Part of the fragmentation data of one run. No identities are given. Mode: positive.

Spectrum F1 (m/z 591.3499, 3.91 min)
(117.030,2),(191.057,2),(233.110,15),(234.113,2),(278.173,100),(279.176,22),(280.179,2)

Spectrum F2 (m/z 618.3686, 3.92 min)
(195.061,9),(233.109,14),(278.173,98),(279.175,22),(331.942,10),(351.948,8),(393.962,16),(413.969,14),(415.962,13),(455.979,17),(475.988,19),(477.983,36),(540.003,100),(558.015,30)

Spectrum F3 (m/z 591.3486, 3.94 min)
(117.029,3),(195.059,3),(233.110,17),(234.115,4),(278.172,100),(279.176,22)

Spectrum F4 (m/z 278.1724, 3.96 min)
(91.008,47),(105.027,61),(117.030,67),(155.052,42),(178.048,28),(179.056,39),(191.058,100),(192.063,27),(203.059,30),(204.067,35),(205.075,55),(218.085,69),(233.110,77),(278.172,35)

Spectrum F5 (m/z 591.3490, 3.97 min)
(105.028,5),(136.938,4),(154.953,4),(156.954,3),(195.061,10),(205.078,3),(233.109,12),(234.119,4),(278.171,100),(279.177,12),(357.193,3)

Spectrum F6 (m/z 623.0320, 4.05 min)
(331.940,6),(351.949,6),(393.961,14),(395.958,4),(413.969,10),(415.965,10),(455.982,15),(457.978,4),(475.987,18),(477.983,28),(540.003,73),(541.008,9),(558.015,30),(623.033,100)

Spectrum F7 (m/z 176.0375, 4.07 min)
(71.901,10),(76.948,16),(85.958,45),(94.964,100),(98.932,70),(103.971,19),(108.005,15),(111.015,11),(115.965,59),(116.947,71),(124.972,41),(134.960,43),(144.993,10),(152.975,18)

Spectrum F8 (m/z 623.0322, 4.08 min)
(331.941,8),(351.948,7),(393.963,15),(413.969,13),(415.963,13),(455.982,12),(457.978,5),(475.989,18),(477.983,26),(540.003,73),(541.009,9),(558.014,26),(559.015,4),(623.033,100)

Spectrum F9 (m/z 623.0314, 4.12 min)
(331.941,8),(351.948,8),(393.959,16),(413.971,8),(415.964,9),(455.981,13),(457.976,6),(475.986,18),(477.983,28),(478.982,4),(540.004,77),(541.005,10),(558.015,28),(623.031,100)

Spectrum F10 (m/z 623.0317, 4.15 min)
(322.091,100),(323.094,19),(324.098,3),(331.939,2),(393.961,3),(413.967,2),(415.963,3),(455.982,3),(475.986,3),(477.984,7),(540.002,17),(558.012,6),(623.032,24)

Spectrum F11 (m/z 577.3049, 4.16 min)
(117.029,2),(233.110,16),(234.114,2),(278.172,100),(279.176,22),(280.178,2),(322.092,5)

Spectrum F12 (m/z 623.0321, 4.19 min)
(322.090,45),(323.094,9),(331.941,5),(351.947,5),(393.962,15),(413.967,11),(415.963,13),(455.981,14),(475.987,17),(477.984,29),(540.003,76),(541.006,10),(558.016,31),(623.032,100)

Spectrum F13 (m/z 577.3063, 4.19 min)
(191.058,2),(195.062,5),(233.111,14),(234.112,3),(278.173,100),(279.174,27),(280.176,4),(322.090,11),(337.092,4)

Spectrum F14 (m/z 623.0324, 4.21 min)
(322.091,21),(331.944,8),(351.945,5),(353.944,5),(393.960,14),(413.968,9),(415.965,10),(455.980,14),(475.987,18),(477.985,30),(540.003,76),(541.006,13),(558.016,27),(623.032,100)

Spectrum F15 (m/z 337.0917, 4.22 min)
(98.933,15),(101.907,58),(116.946,16),(119.920,27),(134.958,12),(137.936,23),(155.949,9),(179.934,26),(194.975,9),(197.949,82),(215.959,100),(216.962,10),(217.957,11),(337.091,26)

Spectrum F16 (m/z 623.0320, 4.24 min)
(289.927,6),(322.090,6),(331.941,5),(351.946,6),(393.961,16),(413.968,11),(415.964,10),(455.982,14),(475.987,18),(477.985,30),(540.003,79),(541.006,8),(558.015,33),(623.032,100)

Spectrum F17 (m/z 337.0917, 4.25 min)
(98.932,8),(101.907,42),(119.921,13),(137.935,19),(155.950,13),(179.934,37),(182.921,7),(197.948,95),(215.960,100),(257.953,9),(274.957,9),(292.969,9),(335.205,6),(337.093,24)

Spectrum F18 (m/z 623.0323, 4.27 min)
(289.926,5),(322.090,5),(331.940,8),(351.946,6),(393.961,14),(413.967,10),(415.964,12),(455.980,15),(475.989,16),(477.984,32),(540.003,79),(541.006,10),(558.014,29),(623.033,100)

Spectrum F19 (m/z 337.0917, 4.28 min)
(98.931,21),(101.906,32),(116.943,8),(119.922,13),(137.937,10),(155.949,16),(179.934,45),(194.975,10),(197.948,99),(215.001,5),(215.961,100),(257.956,8),(292.969,13),(337.090,30)

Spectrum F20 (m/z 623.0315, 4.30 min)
(289.927,6),(331.940,10),(351.949,6),(393.960,15),(413.967,15),(415.963,11),(455.981,14),(457.975,5),(475.988,19),(477.983,31),(540.003,83),(541.009,11),(558.014,33),(623.033,100)

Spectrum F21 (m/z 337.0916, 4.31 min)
(98.931,17),(101.907,37),(116.945,8),(119.923,27),(137.933,13),(160.970,8),(179.935,57),(194.972,6),(197.948,99),(215.962,100),(257.955,8),(275.973,9),(292.974,10),(337.090,31)

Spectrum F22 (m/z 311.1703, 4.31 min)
(83.002,6),(98.933,6),(111.002,9),(116.945,5),(125.021,5),(152.910,6),(153.021,30),(163.080,5),(181.094,13),(191.080,15),(209.092,100),(210.096,14),(237.091,8),(238.092,5)

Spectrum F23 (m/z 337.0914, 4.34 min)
(98.931,12),(101.905,33),(116.946,7),(119.921,21),(137.933,7),(155.951,8),(176.960,9),(179.934,44),(197.949,100),(215.960,88),(217.959,7),(257.957,11),(335.201,7),(337.092,36)

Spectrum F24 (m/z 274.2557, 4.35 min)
(88.029,5),(98.930,8),(106.045,8),(110.030,5),(116.949,6),(138.030,47),(139.033,5),(165.908,5),(176.959,4),(195.061,100),(196.062,9),(205.074,4),(256.245,12),(274.256,72)

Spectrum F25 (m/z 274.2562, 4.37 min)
(88.029,5),(98.931,7),(102.048,3),(105.027,4),(106.045,5),(116.945,4),(134.959,8),(138.031,35),(194.974,6),(195.061,100),(196.063,7),(233.108,4),(256.243,11),(274.256,64)

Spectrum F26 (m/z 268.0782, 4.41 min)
(156.049,2),(184.084,67),(185.087,10),(196.084,2),(212.082,50),(213.086,9),(240.080,2),(268.078,100)

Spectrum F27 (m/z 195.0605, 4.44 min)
(83.013,5),(108.998,4),(110.030,22),(123.004,12),(138.030,100),(139.033,8),(195.061,31)

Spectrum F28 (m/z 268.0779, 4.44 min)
(156.048,3),(184.083,79),(185.087,10),(196.086,3),(212.082,54),(213.085,10),(240.081,2),(268.078,100)

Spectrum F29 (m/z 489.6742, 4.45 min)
(195.061,7),(268.076,17),(314.074,7),(328.091,23),(333.099,32),(336.108,11),(342.105,100),(343.108,15),(412.100,29),(413.101,10),(430.111,29),(431.113,8),(433.082,10),(489.676,13)

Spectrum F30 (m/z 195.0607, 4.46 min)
(83.013,6),(108.998,3),(110.030,22),(111.032,2),(123.004,12),(138.030,100),(139.034,7),(195.061,31)

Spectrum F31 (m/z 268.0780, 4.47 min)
(156.049,4),(184.083,70),(185.086,8),(196.085,2),(212.082,45),(213.086,9),(240.080,2),(268.078,100)

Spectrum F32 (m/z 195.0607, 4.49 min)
(83.013,5),(108.997,3),(110.030,20),(123.004,11),(138.030,100),(139.033,8),(195.061,29)

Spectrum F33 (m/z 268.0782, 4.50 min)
(80.986,2),(132.923,2),(134.943,2),(148.979,2),(166.950,2),(184.083,58),(185.087,6),(192.938,2),(195.921,2),(196.084,2),(197.090,2),(212.083,49),(213.085,7),(268.078,100)

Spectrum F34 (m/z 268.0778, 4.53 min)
(81.021,2),(136.026,2),(184.084,57),(185.087,14),(185.959,2),(197.093,2),(210.949,2),(212.082,57),(213.085,9),(268.078,100)

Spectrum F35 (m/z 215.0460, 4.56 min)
(98.932,55),(116.946,100),(131.936,33),(134.939,31),(134.962,59),(144.003,29),(150.935,66),(153.006,27),(183.015,82),(184.086,50),(194.975,33),(195.061,31),(212.082,60),(213.083,36)

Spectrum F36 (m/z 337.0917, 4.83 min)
(98.935,13),(101.907,38),(116.946,24),(132.997,14),(137.933,17),(179.933,38),(195.062,18),(197.947,92),(198.960,26),(200.937,24),(215.961,77),(217.958,14),(292.968,16),(337.092,100)

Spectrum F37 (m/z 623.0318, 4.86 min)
(289.927,6),(331.941,9),(351.947,8),(393.962,17),(413.969,9),(415.963,13),(455.981,17),(457.977,5),(475.986,20),(477.984,31),(540.003,77),(541.006,11),(558.015,32),(623.033,100)

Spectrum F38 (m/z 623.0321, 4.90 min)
(331.940,6),(351.947,4),(393.960,10),(413.965,9),(415.966,10),(455.980,11),(457.975,4),(475.986,15),(477.984,31),(540.003,75),(541.005,12),(558.014,24),(559.017,4),(623.032,100)

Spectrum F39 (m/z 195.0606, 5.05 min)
(83.013,6),(108.998,3),(110.030,23),(123.004,12),(138.030,100),(139.033,7),(195.061,29)

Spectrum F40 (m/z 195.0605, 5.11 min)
(83.013,6),(108.999,3),(110.030,23),(123.004,14),(138.030,100),(139.033,8),(195.061,31)

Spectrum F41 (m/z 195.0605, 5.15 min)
(83.013,6),(108.998,3),(110.030,24),(123.004,12),(138.030,100),(139.033,7),(195.061,28)

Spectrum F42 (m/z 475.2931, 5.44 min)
(195.059,16),(251.028,82),(252.030,14),(307.094,75),(308.100,9),(309.096,5),(363.160,100),(364.161,18),(473.292,6),(473.349,5)

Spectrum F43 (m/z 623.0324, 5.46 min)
(331.941,12),(351.947,7),(353.942,5),(393.962,18),(413.967,9),(415.963,12),(455.981,14),(457.976,5),(475.986,16),(477.984,41),(540.003,80),(541.005,11),(558.014,25),(623.031,100)

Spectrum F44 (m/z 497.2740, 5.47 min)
(104.950,5),(134.965,4),(195.061,18),(196.060,4),(385.141,5),(441.212,35),(497.276,100)

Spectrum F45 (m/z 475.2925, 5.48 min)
(195.060,17),(205.017,7),(207.069,6),(251.026,84),(252.028,10),(307.093,100),(308.097,19),(363.161,74),(364.166,28),(419.225,8),(473.342,18)

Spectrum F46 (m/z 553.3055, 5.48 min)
(107.924,6),(134.967,4),(195.060,49),(228.960,7),(251.027,18),(307.093,62),(308.094,5),(309.100,3),(363.160,100),(364.163,8),(365.165,4),(419.230,17),(420.233,9),(475.290,7)

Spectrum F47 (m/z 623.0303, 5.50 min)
(287.927,4),(331.940,6),(351.951,6),(353.939,6),(393.960,13),(413.969,5),(415.965,10),(455.981,9),(475.987,15),(477.983,23),(540.003,70),(541.001,10),(558.015,23),(623.032,100)

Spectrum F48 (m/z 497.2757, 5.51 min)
(184.856,3),(186.966,3),(195.063,13),(441.208,35),(442.212,13),(497.277,100)

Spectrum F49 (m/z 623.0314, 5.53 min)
(195.062,4),(287.931,6),(331.941,6),(393.959,12),(413.969,9),(415.966,9),(455.984,17),(457.977,5),(475.990,13),(477.984,23),(540.003,81),(541.007,13),(558.015,31),(623.032,100)

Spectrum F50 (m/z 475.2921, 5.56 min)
(147.082,3),(174.981,2),(195.058,5),(251.026,79),(252.032,10),(307.093,100),(308.097,16),(325.101,3),(363.161,96),(364.165,21),(365.166,4),(419.228,11),(420.227,3),(473.338,5)

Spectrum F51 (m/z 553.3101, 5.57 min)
(78.973,2),(195.062,10),(251.026,21),(307.094,45),(308.097,7),(363.161,100),(364.165,25),(419.226,29),(420.230,7),(475.292,5)

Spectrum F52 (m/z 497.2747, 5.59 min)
(104.949,2),(123.011,1),(186.968,1),(195.059,2),(196.066,1),(305.227,2),(365.168,1),(385.158,2),(441.212,22),(442.215,7),(497.276,100)

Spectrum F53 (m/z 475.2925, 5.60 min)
(107.924,3),(147.080,3),(174.984,3),(184.857,2),(195.059,3),(251.027,80),(252.029,11),(307.094,100),(308.099,16),(363.161,93),(364.163,18),(365.168,6),(419.230,7),(473.305,2)

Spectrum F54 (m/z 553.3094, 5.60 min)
(78.974,3),(134.966,3),(195.061,15),(228.964,3),(251.026,18),(307.095,53),(308.098,12),(363.160,100),(364.165,19),(365.167,4),(419.227,33),(420.232,6),(475.289,4),(476.294,3)

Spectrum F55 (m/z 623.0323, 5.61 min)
(125.954,4),(331.941,7),(353.944,4),(393.960,16),(413.966,9),(415.965,13),(455.980,13),(457.977,4),(475.989,15),(477.984,26),(540.003,81),(541.006,9),(558.014,24),(623.032,100)

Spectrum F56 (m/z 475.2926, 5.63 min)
(132.951,4),(134.966,5),(195.061,9),(196.062,5),(251.025,86),(252.031,6),(307.094,100),(308.095,14),(363.161,91),(364.163,21),(419.228,7),(473.344,4)

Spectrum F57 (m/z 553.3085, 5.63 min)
(134.966,3),(156.951,4),(195.061,37),(196.061,9),(237.085,4),(251.026,18),(307.094,45),(308.099,11),(363.162,100),(364.166,30),(365.143,4),(419.226,28),(420.228,10),(550.623,6)

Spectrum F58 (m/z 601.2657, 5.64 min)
(160.986,2),(175.001,3),(195.061,13),(228.965,2),(486.083,3),(519.257,100),(520.263,25),(521.260,2)

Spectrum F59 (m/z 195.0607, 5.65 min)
(83.013,7),(108.998,4),(110.030,24),(123.003,14),(138.030,100),(139.033,8),(195.060,27)

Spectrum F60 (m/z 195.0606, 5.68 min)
(83.013,6),(108.998,3),(110.030,23),(123.004,10),(138.030,100),(139.033,7),(195.061,29)

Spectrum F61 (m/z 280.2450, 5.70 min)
(81.022,48),(91.008,100),(117.031,93),(123.077,46),(191.058,82),(192.064,50),(204.065,59),(205.074,80),(218.084,67),(233.110,56),(278.174,51)

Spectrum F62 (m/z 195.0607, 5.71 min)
(83.013,6),(108.998,4),(110.030,25),(123.004,12),(138.030,100),(139.034,7),(195.061,28)

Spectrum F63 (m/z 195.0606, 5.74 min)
(83.013,6),(108.997,3),(110.030,20),(123.004,13),(138.030,100),(139.033,7),(195.061,26)

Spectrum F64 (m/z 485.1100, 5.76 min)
(104.949,5),(134.965,5),(156.966,5),(184.860,5),(195.062,25),(485.106,100)

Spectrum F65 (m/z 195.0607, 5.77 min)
(83.013,6),(108.998,3),(110.030,20),(123.004,13),(138.030,100),(139.033,7),(195.061,26)

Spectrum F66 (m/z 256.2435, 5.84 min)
(74.012,5),(88.029,11),(102.049,9),(104.950,15),(194.969,5),(256.243,100)

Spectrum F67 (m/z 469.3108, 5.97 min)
(128.917,3),(156.956,3),(184.860,12),(195.062,4),(242.827,3),(244.822,3),(469.307,100)

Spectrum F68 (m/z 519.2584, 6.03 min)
(104.949,4),(107.924,5),(128.916,3),(134.966,7),(162.966,3),(184.860,11),(186.968,4),(195.060,5),(266.877,3),(268.979,6),(519.258,100)

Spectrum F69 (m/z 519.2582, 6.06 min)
(107.925,2),(120.947,3),(148.985,3),(184.863,13),(186.968,5),(195.061,5),(268.980,4),(282.867,2),(517.368,2),(519.260,100)

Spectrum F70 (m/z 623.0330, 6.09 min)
(184.862,5),(289.928,6),(353.948,6),(393.962,11),(413.966,12),(415.964,8),(455.979,8),(457.975,5),(475.990,21),(477.983,23),(540.004,80),(541.009,15),(558.014,32),(623.033,100)

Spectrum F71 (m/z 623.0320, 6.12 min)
(290.912,6),(329.939,7),(331.940,13),(393.959,18),(413.966,11),(415.966,7),(455.976,12),(475.985,21),(477.984,37),(540.004,73),(541.010,10),(558.014,25),(559.015,6),(623.033,100)

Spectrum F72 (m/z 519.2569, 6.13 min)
(104.949,4),(107.928,2),(134.963,3),(182.864,3),(184.859,12),(186.969,3),(195.062,5),(519.257,100)

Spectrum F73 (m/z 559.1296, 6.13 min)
(162.876,9),(184.861,37),(185.863,10),(195.059,16),(196.064,7),(228.959,19),(266.873,6),(519.229,5),(519.261,12),(559.131,100)

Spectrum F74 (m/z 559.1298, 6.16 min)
(128.913,3),(184.857,11),(185.859,3),(195.064,6),(196.061,3),(197.064,3),(228.966,6),(243.831,4),(266.869,4),(296.880,3),(346.775,6),(559.130,100)

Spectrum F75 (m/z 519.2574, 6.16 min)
(104.950,8),(184.862,15),(186.968,4),(195.057,3),(299.046,3),(517.365,3),(519.258,100)

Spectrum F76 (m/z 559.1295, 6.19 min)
(156.920,4),(162.874,4),(184.859,17),(195.060,20),(223.043,4),(228.961,7),(244.819,3),(245.089,4),(266.873,7),(301.196,5),(357.057,3),(519.252,5),(557.398,4),(559.127,100)

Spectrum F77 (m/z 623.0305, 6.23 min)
(184.858,8),(195.059,8),(269.917,7),(331.938,7),(351.949,9),(393.959,17),(415.965,12),(455.984,15),(475.988,17),(477.986,37),(540.001,95),(541.008,8),(558.013,31),(623.032,100)

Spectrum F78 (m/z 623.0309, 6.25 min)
(184.862,7),(331.939,10),(346.773,5),(351.946,5),(393.958,9),(413.966,7),(415.961,13),(455.983,6),(475.989,15),(477.982,18),(540.007,72),(541.008,14),(558.014,19),(623.031,100)

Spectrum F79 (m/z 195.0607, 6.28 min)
(68.994,2),(83.013,5),(108.998,4),(110.030,23),(123.004,13),(138.030,100),(139.034,8),(195.061,32)

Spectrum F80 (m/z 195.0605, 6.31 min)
(83.013,5),(108.998,3),(110.030,21),(123.004,13),(138.030,100),(139.033,7),(195.061,28)

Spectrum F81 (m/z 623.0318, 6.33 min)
(184.861,29),(195.062,10),(331.939,6),(393.956,14),(395.963,7),(413.968,7),(415.963,13),(455.979,13),(475.992,18),(477.986,27),(540.002,82),(541.006,9),(558.016,31),(623.033,100)

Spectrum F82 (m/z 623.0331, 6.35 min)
(184.863,20),(195.061,7),(266.875,6),(346.787,6),(373.958,5),(393.961,16),(413.967,5),(455.983,12),(477.985,26),(494.009,6),(540.003,77),(541.006,12),(558.013,23),(623.033,100)

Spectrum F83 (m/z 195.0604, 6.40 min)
(83.012,6),(108.998,4),(110.030,25),(123.004,11),(138.030,100),(139.034,8),(195.060,32)

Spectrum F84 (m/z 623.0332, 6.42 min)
(184.859,21),(195.060,19),(331.937,16),(346.772,8),(351.945,7),(393.958,8),(413.966,14),(415.971,9),(455.979,14),(475.989,18),(477.985,34),(540.004,94),(558.013,24),(623.031,100)

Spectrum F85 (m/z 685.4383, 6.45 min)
(134.966,5),(184.858,18),(185.859,7),(266.868,8),(284.796,9),(346.780,14),(348.793,5),(519.263,16),(685.442,100)

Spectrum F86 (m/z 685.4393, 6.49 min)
(184.861,10),(185.858,4),(195.065,5),(266.871,3),(284.795,5),(346.777,13),(424.756,3),(446.709,4),(519.254,9),(685.438,100)

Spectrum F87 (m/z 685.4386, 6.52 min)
(184.859,13),(195.059,5),(284.796,8),(346.780,4),(404.735,4),(519.255,5),(685.438,100)

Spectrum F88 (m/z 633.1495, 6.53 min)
(184.860,11),(185.861,3),(195.062,5),(226.852,4),(284.797,3),(284.993,3),(300.055,2),(301.045,4),(346.776,9),(347.774,3),(356.061,3),(357.054,3),(631.457,3),(633.150,100)

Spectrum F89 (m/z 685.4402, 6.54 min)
(184.861,15),(185.858,4),(242.826,3),(266.872,3),(284.797,7),(346.769,4),(447.699,4),(685.438,100)

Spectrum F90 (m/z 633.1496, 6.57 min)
(120.948,4),(162.874,6),(184.860,17),(185.858,9),(195.060,11),(225.044,7),(242.832,6),(250.092,5),(284.794,5),(329.227,11),(346.776,22),(357.053,5),(631.495,7),(633.150,100)

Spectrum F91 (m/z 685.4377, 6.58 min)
(134.967,2),(184.861,4),(185.862,2),(195.053,2),(242.823,2),(284.794,3),(329.222,2),(346.775,5),(446.707,3),(447.706,3),(519.244,5),(685.437,100)

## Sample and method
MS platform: impact HD
Run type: pooled QC
Project: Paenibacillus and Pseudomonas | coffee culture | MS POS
